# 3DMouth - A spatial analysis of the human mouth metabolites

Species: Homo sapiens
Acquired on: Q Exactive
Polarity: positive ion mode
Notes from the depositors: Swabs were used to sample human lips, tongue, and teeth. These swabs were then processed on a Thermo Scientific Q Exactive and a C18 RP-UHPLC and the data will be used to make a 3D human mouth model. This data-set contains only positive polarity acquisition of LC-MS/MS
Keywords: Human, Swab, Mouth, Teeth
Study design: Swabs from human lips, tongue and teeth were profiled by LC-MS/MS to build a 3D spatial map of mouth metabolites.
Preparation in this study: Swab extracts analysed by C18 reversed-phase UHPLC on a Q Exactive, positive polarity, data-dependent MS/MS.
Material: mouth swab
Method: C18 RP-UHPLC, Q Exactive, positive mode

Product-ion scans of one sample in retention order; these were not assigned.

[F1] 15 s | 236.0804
84.961 25
89.061 24
101.061 27
111.046 66
155.070 211
163.030 74
169.933 320
173.080 103
177.057 22
181.040 26
183.912 141
185.930 51
193.100 60
201.922 170
203.938 162
213.922 999
214.087 38
214.926 59
217.110 28
219.936 78
231.933 161
236.080 182

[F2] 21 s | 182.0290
100.112 26
113.964 287
116.966 130
130.982 196
131.974 148
141.959 50
144.997 170
155.973 22
156.997 82
158.017 33
159.013 999
159.969 65
160.014 99
161.009 36
175.008 21

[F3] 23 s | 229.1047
82.017 27
84.956 31
84.961 161
102.971 44
128.953 44
134.968 33
172.841 30
192.914 164
210.924 161
218.933 35
229.104 999

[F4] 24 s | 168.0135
83.930 33
84.960 116
102.972 22
105.963 36
116.966 187
119.951 55
129.987 25
130.982 585
131.982 33
132.961 22
132.980 24
142.984 28
144.001 52
144.997 999
146.000 124
146.995 141
159.013 31
163.979 50

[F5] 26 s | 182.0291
113.964 232
116.966 135
130.982 197
131.974 114
141.959 37
144.997 173
156.997 89
158.017 40
159.013 999
159.969 61
160.013 118
161.009 49

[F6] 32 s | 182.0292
83.086 36
90.948 46
100.112 66
113.964 891
116.966 157
123.056 25
130.982 324
131.974 461
132.959 37
141.958 140
144.997 149
155.975 53
156.997 70
158.017 40
158.977 116
159.013 999
159.969 225
160.014 109
161.009 44
176.981 61
177.956 27

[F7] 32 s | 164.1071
87.045 14
89.061 44
90.949 16
103.076 86
107.050 13
113.965 16
114.972 51
116.968 37
120.081 294
122.098 13
123.081 16
124.077 21
128.987 255
139.983 20
140.983 16
141.980 21
142.969 85
142.980 42
143.002 481
147.057 15
149.073 48
164.107 999

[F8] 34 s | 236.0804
83.050 28
84.961 29
101.061 69
111.046 75
155.070 296
156.076 22
163.030 92
169.933 342
173.081 125
183.912 177
185.930 38
193.100 75
201.923 188
203.938 184
213.922 999
214.088 109
214.926 76
217.110 72
218.113 29
219.936 69
231.937 134
236.080 286

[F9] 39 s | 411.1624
116.779 10
138.979 9
206.557 10
301.144 17
411.162 999

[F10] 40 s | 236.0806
87.045 27
101.061 26
111.046 70
129.056 34
155.070 280
156.075 28
163.030 122
169.933 293
173.081 108
181.040 36
181.065 57
183.915 139
185.930 70
193.100 33
201.923 168
203.938 176
213.922 999
214.089 78
214.927 65
219.936 64
231.937 171
236.081 275

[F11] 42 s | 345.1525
111.045 34
153.980 25
155.073 131
173.083 116
345.152 999

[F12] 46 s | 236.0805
84.961 24
87.045 22
89.061 27
101.061 22
111.046 68
155.070 265
163.028 108
169.933 396
173.083 110
174.086 24
181.065 32
183.912 198
185.930 61
193.100 87
201.922 219
203.938 143
213.922 999
214.088 67
214.926 94
219.937 107
231.933 154
236.080 219

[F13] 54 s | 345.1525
111.045 40
117.141 31
155.072 191
173.081 64
293.963 33
294.872 40
345.152 999

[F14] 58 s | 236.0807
84.961 24
87.045 22
101.061 22
111.045 64
155.072 201
159.035 21
163.030 68
169.933 320
173.083 66
177.056 30
179.107 21
183.915 121
193.100 71
201.923 187
203.941 183
213.922 999
214.089 54
214.926 81
217.109 38
219.937 60
231.937 176
236.080 184

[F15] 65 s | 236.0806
83.050 23
101.061 26
111.046 79
129.056 28
155.072 211
156.075 26
163.030 86
169.933 264
173.083 107
177.056 26
183.912 186
185.929 30
193.100 90
201.926 197
203.938 163
213.923 999
214.089 83
214.926 69
217.110 70
219.936 70
231.933 150
236.084 280

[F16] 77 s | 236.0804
84.961 33
87.045 31
101.060 26
111.045 65
129.055 26
155.070 224
163.029 93
169.933 333
173.083 101
177.056 34
181.063 29
183.915 116
185.930 28
193.099 63
201.923 145
203.939 124
213.922 999
214.088 80
214.926 91
219.935 56
231.933 167
236.084 200

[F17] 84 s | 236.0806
84.961 33
89.061 31
111.045 64
133.053 21
155.070 201
163.030 86
169.933 325
173.083 110
177.057 61
183.912 166
185.930 37
193.100 82
201.926 165
203.941 175
213.922 999
214.089 80
214.926 62
217.109 27
218.113 35
219.936 53
231.934 155
236.084 232

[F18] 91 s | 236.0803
83.051 30
87.045 29
101.061 35
111.045 34
129.056 26
155.072 220
163.029 57
169.933 278
173.081 129
177.057 83
179.108 25
183.912 148
185.930 35
193.100 80
201.925 201
203.938 196
213.922 999
214.087 50
214.926 66
217.110 80
219.937 80
231.933 170

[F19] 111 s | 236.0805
84.961 30
101.061 29
111.045 56
155.070 365
159.069 29
163.030 132
169.933 315
173.083 123
177.056 28
183.914 122
185.930 37
193.100 124
201.925 177
203.938 141
213.922 999
214.089 96
214.926 88
218.113 38
219.937 81
231.913 31
231.937 161
236.084 298

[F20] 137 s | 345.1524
123.093 198
151.088 35
155.070 194
173.082 41
226.856 36
232.930 30
299.154 37
332.786 28
345.152 999

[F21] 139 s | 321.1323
84.962 7
87.045 12
110.073 8
111.046 61
113.021 7
129.056 18
140.110 7
145.075 10
155.070 137
173.081 133
199.050 35
199.099 15
217.107 298
261.137 14
321.132 999

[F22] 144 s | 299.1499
84.960 59
102.093 97
106.065 88
108.070 53
123.092 999
123.118 48
124.096 80
149.073 39
151.087 372
152.092 34
159.035 51
163.030 32
185.014 30
193.139 74
202.110 38
203.026 49
216.126 44
229.041 30
273.069 49
299.154 45

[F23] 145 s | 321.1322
83.050 20
86.061 14
89.061 24
111.044 149
129.056 27
155.072 262
173.081 303
199.049 30
199.098 52
217.107 522
244.122 16
251.063 28
261.138 20
301.061 19
305.165 17
321.132 999

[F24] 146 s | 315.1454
96.070 57
97.076 109
105.035 24
122.060 101
139.088 999
140.092 73
149.060 92
151.088 30
155.071 45
165.066 233
179.002 45
184.992 23
201.022 20
245.012 43
245.051 94
273.042 381
289.039 25
315.145 386

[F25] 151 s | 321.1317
89.061 20
111.046 106
129.056 67
145.074 22
147.095 16
155.072 314
155.174 16
173.083 286
199.050 34
199.099 39
217.107 533
261.137 31
321.132 999

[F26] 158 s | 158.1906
78.998 49
88.969 93
89.940 26
90.948 167
96.961 20
97.008 316
106.992 272
107.951 119
108.958 52
113.964 107
114.091 39
114.972 214
125.003 707
125.961 202
128.951 634
129.953 23
131.974 77
135.945 362
146.961 506
147.963 23
153.956 317
158.190 999

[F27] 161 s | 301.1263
81.071 37
123.093 46
123.118 64
133.904 33
134.973 26
165.067 35
202.110 42
212.954 42
265.022 33
301.126 999

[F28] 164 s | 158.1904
78.998 39
88.969 61
89.940 16
90.948 89
96.961 11
97.008 188
105.935 13
106.992 148
107.951 73
108.958 31
113.964 56
114.091 27
114.972 136
125.003 436
125.961 124
128.951 371
129.952 10
131.974 47
135.945 201
146.961 290
153.956 166
158.190 999

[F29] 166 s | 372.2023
106.067 38
109.906 37
123.093 42
140.070 317
151.086 999
152.092 74
247.854 41
327.145 334
369.271 50

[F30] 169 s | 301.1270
123.093 45
155.073 33
165.067 41
301.127 999

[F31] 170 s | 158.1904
78.998 27
88.969 59
89.940 10
90.948 84
96.961 11
97.008 162
105.935 11
106.992 143
107.951 57
108.959 24
113.964 56
114.092 20
114.972 117
125.003 418
125.961 97
128.951 330
131.974 42
135.945 192
146.961 253
147.963 11
153.956 155
158.190 999

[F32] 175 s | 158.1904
78.998 59
88.969 99
89.940 30
90.948 162
96.961 24
97.008 329
105.935 24
106.992 274
107.951 125
108.958 55
113.964 106
114.092 54
114.972 216
125.003 793
125.961 201
128.951 670
131.974 86
135.945 363
146.961 547
147.962 21
153.956 303
158.190 999

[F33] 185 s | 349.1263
90.978 43
123.118 31
146.956 23
155.072 40
173.071 129
173.083 25
199.050 28
202.110 38
349.127 999

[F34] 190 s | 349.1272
173.068 161
174.072 15
199.051 16
349.127 999

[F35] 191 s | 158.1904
78.998 49
88.969 82
89.940 22
90.948 144
97.008 269
99.044 22
105.935 22
106.992 279
107.951 103
108.958 40
113.964 85
114.092 49
114.972 187
125.003 693
125.961 166
128.951 575
131.974 63
135.945 302
146.961 428
149.985 21
153.956 257
158.190 999

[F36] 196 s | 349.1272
85.053 10
90.978 50
137.822 11
147.124 10
155.072 14
168.139 11
173.068 156
349.127 999

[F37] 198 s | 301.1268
81.071 79
89.060 29
101.072 28
111.046 22
114.996 22
123.118 59
155.072 27
194.943 49
212.953 49
301.126 999

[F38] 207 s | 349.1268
90.978 47
94.050 29
114.092 35
155.072 122
173.068 185
191.012 28
242.078 27
276.871 24
304.103 31
308.858 28
349.127 999

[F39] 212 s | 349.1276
82.868 27
90.973 27
90.978 145
102.855 27
114.092 51
155.071 57
173.057 26
173.071 128
206.879 31
217.111 40
349.127 999

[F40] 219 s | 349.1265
88.939 26
90.978 128
114.093 34
123.119 36
123.833 26
153.913 28
155.072 55
173.071 171
349.126 999

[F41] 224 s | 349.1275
90.978 132
111.045 60
155.072 135
173.070 123
173.083 54
205.889 36
349.126 999

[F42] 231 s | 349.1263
90.978 186
101.061 70
155.072 79
173.070 103
186.941 36
222.081 38
230.832 36
235.100 42
318.307 39
341.718 35
349.127 999

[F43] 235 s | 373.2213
140.070 182
173.083 41
373.219 999

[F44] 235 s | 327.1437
89.061 119
121.063 115
123.035 70
123.043 278
123.082 67
133.087 93
137.060 76
143.097 60
151.089 999
164.983 59
181.086 79
197.080 98
223.822 58
327.145 96

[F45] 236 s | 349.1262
90.978 174
101.061 81
155.072 80
173.070 114
217.109 49
250.938 44
282.910 47
315.795 36
345.390 41
349.127 999

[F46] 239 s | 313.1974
84.961 21
89.061 64
103.071 28
103.077 111
122.061 24
123.909 17
133.087 36
138.055 170
139.088 80
148.042 16
149.059 159
156.877 20
177.068 20
212.201 24
271.156 83
288.197 19
297.194 21
313.198 999

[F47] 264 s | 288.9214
84.961 59
90.977 999
114.093 68
128.144 80
140.070 81
146.955 47
158.120 232
159.121 52
175.019 54
220.938 454
242.214 83

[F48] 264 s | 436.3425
111.046 32
128.842 35
133.092 35
140.069 35
149.024 379
150.029 40
155.072 239
156.075 100
167.035 53
173.083 48
200.237 999
201.243 206
226.172 32

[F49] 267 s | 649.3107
83.051 106
86.098 65
155.070 999
173.083 293
217.110 242
235.844 57
466.660 77
649.319 96

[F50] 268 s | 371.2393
82.018 18
151.089 120
327.694 21
329.199 42
371.240 999

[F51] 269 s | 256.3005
81.071 18
84.961 74
107.087 16
109.102 16
111.082 16
140.068 432
141.072 21
142.161 14
144.175 162
158.930 20
166.205 13
176.941 67
188.094 21
194.951 19
204.936 70
212.240 27
222.946 37
232.928 162
234.954 16
240.199 25
250.938 108
256.299 999

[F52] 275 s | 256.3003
81.071 13
84.961 63
95.087 16
97.102 13
109.102 12
140.068 406
144.175 157
149.059 9
158.929 41
176.941 59
188.094 21
194.951 21
196.144 45
204.936 56
212.240 18
214.918 13
222.945 39
232.932 115
250.939 114
256.299 999

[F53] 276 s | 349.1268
90.977 241
113.061 157
155.071 78
155.954 32
173.070 73
173.083 58
187.786 33
217.110 36
349.127 999

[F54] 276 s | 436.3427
91.014 38
109.042 40
113.061 87
129.055 57
140.068 337
149.023 370
155.072 283
156.075 168
200.237 999
201.243 87
217.109 56
392.808 50

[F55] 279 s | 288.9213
90.977 999
114.093 74
128.145 70
140.070 97
151.951 59
155.072 96
158.119 228
220.938 327
242.214 99

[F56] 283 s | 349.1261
90.977 242
93.897 30
155.072 143
164.145 61
173.070 75
210.152 65
290.226 191
349.126 999

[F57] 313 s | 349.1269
90.978 174
155.072 94
173.071 128
209.917 35
232.931 49
282.907 46
325.027 32
349.127 999

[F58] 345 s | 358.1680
103.076 23
317.142 24
335.116 54
335.152 999
336.156 238
337.160 22
353.163 461
354.173 78

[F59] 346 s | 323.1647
85.066 25
89.061 32
93.071 24
95.086 27
101.061 39
109.103 22
111.044 296
129.056 77
155.070 554
156.075 38
173.081 675
174.085 28
181.125 85
199.099 85
208.135 31
217.107 999
218.110 155
226.145 31
261.135 78
279.161 27
308.156 24
323.164 885

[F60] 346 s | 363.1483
149.025 46
309.177 20
317.148 54
323.164 37
335.116 44
335.152 999
336.156 230
341.236 108
353.163 416
354.167 95
359.253 54

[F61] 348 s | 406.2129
77.968 40
152.112 52
155.070 825
173.083 261
181.124 231
193.840 45
208.135 87
217.109 103
277.177 53
306.135 50
341.241 66
346.204 194
359.256 49
389.180 999
390.190 277

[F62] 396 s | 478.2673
127.873 144
143.974 129
155.071 999
173.083 255
200.239 211
315.778 153
317.806 178
422.221 172
433.215 969

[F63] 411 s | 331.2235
83.086 36
95.087 50
97.067 27
109.103 31
137.134 27
149.060 70
161.954 29
207.243 29
269.143 39
287.156 36
331.224 999
